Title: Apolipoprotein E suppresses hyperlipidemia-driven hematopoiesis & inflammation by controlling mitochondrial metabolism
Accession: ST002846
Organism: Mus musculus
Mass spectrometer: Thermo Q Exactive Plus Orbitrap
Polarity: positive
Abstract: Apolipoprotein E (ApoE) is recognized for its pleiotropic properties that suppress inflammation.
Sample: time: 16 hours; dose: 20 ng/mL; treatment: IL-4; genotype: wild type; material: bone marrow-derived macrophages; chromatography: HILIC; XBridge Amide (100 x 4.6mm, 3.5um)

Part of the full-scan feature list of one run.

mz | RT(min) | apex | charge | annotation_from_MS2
105.042 | 0.07 | 1.8e6 | - |
74.096 | 0.10 | 4.1e7 | 1 |
75.100 | 0.10 | 1.9e6 | - |
83.060 | 0.13 | 1.3e7 | - |
141.139 | 0.13 | 2.2e6 | 1 |
167.154 | 0.13 | 2.2e6 | 1 |
74.096 | 0.16 | 3.3e7 | 1 |
83.060 | 0.45 | 1.5e7 | - |
81.045 | 0.45 | 7.0e6 | - |
64.016 | 0.47 | 2.2e6 | - |
165.051 | 0.68 | 2.5e6 | - |
81.045 | 0.70 | 6.8e6 | - |
79.990 | 0.70 | 4.0e6 | - |
105.042 | 0.70 | 2.9e6 | - |
64.016 | 0.73 | 2.4e6 | - |
83.060 | 0.76 | 1.5e7 | - |
81.045 | 0.88 | 7.0e6 | - |
64.016 | 0.88 | 2.5e6 | - |
105.042 | 1.22 | 3.0e6 | - |
132.102 | 1.25 | 3.1e6 | - |
81.045 | 1.28 | 7.0e6 | - |
81.045 | 1.42 | 6.8e6 | - |
83.060 | 1.45 | 1.6e7 | - |
64.016 | 1.45 | 2.4e6 | - |
132.102 | 1.48 | 3.1e6 | - |
90.055 | 1.48 | 1.7e6 | - |
105.042 | 1.51 | 3.1e6 | - |
165.051 | 1.51 | 2.5e6 | - |
81.045 | 1.74 | 7.2e6 | - |
83.060 | 1.85 | 1.6e7 | - |
81.045 | 1.85 | 7.1e6 | - |
105.042 | 1.85 | 3.2e6 | - |
83.060 | 2.11 | 1.5e7 | - |
105.042 | 2.29 | 3.2e6 | - |
165.051 | 2.32 | 3.6e6 | 1 |
64.016 | 2.32 | 3.2e6 | - |
136.940 | 2.34 | 2.1e6 | 1 |
120.966 | 2.34 | 2.1e6 | 1 |
81.045 | 2.40 | 6.7e6 | - |
165.051 | 2.40 | 4.1e6 | 1 |
132.102 | 2.40 | 3.3e6 | - | C6H14NO2+
90.055 | 2.43 | 1.8e6 | - |
105.042 | 2.52 | 3.5e6 | - |
132.102 | 2.63 | 3.1e6 | - |
95.060 | 2.63 | 1.8e6 | - | C5H7N2+
83.060 | 2.80 | 1.7e7 | - |
886.399 | 2.86 | 1.9e7 | 1 |
536.166 | 2.89 | 1.8e7 | 1 |
884.543 | 2.89 | 1.1e7 | 1 |
869.371 | 2.89 | 6.0e6 | 1 |
680.479 | 2.89 | 5.9e6 | 1 |
888.572 | 2.89 | 5.5e6 | 1 |
610.184 | 2.89 | 2.7e6 | 1 |
695.358 | 2.89 | 2.4e6 | 1 |
654.332 | 2.91 | 4.4e7 | 1 |
886.557 | 2.91 | 1.2e7 | 1 |
838.557 | 2.91 | 9.7e6 | 1 |
840.571 | 2.91 | 4.9e6 | 1 |
391.284 | 2.91 | 4.5e6 | 1 |
860.542 | 2.91 | 3.9e6 | 1 |
862.557 | 2.91 | 3.7e6 | 1 |
628.194 | 2.91 | 3.4e6 | 1 |
637.304 | 2.91 | 3.0e6 | 1 |
554.176 | 2.91 | 2.8e6 | 1 |
864.572 | 2.91 | 2.1e6 | 1 |
72.703 | 2.91 | 1.9e6 | - |
422.290 | 2.94 | 5.7e6 | 1 |
402.321 | 2.94 | 3.6e6 | 1 |
836.542 | 2.94 | 2.4e6 | 1 |
814.557 | 2.94 | 1.8e6 | 1 |
394.259 | 2.97 | 3.6e6 | 1 |
358.295 | 2.97 | 2.2e6 | 1 |
366.227 | 3.00 | 7.1e6 | 1 |
424.306 | 3.00 | 2.5e6 | 1 |
127.112 | 3.00 | 2.2e6 | - |
407.279 | 3.00 | 2.0e6 | 1 |
399.250 | 3.02 | 3.6e7 | 1 | Tri(butoxyethyl)phosphate, C18H39O7P [M+H]+
228.196 | 3.02 | 4.3e6 | 1 |
226.180 | 3.02 | 3.4e6 | 1 |
244.191 | 3.02 | 2.8e6 | 1 |
323.294 | 3.02 | 2.5e6 | 1 |
437.206 | 3.02 | 2.5e6 | 1 |
338.342 | 3.02 | 2.1e6 | - |
314.269 | 3.02 | 2.0e6 | 1 |
349.201 | 3.02 | 1.9e6 | 1 |
421.233 | 3.02 | 1.8e6 | - |
149.023 | 3.02 | 1.7e6 | - |
434.312 | 3.05 | 7.7e6 | 1 |
286.238 | 3.05 | 5.9e6 | 1 |
789.466 | 3.05 | 3.7e6 | 1 |
269.211 | 3.05 | 3.7e6 | 1 |
351.217 | 3.05 | 3.0e6 | 1 |
401.341 | 3.05 | 2.8e6 | 1 |
368.243 | 3.05 | 2.2e6 | 1 |
393.286 | 3.08 | 1.7e8 | 1 |
376.259 | 3.08 | 2.3e7 | 1 |
414.215 | 3.08 | 1.6e7 | 1 |
768.536 | 3.08 | 1.4e7 | 1 |
398.241 | 3.08 | 6.3e6 | - |
272.222 | 3.08 | 5.0e6 | 1 |
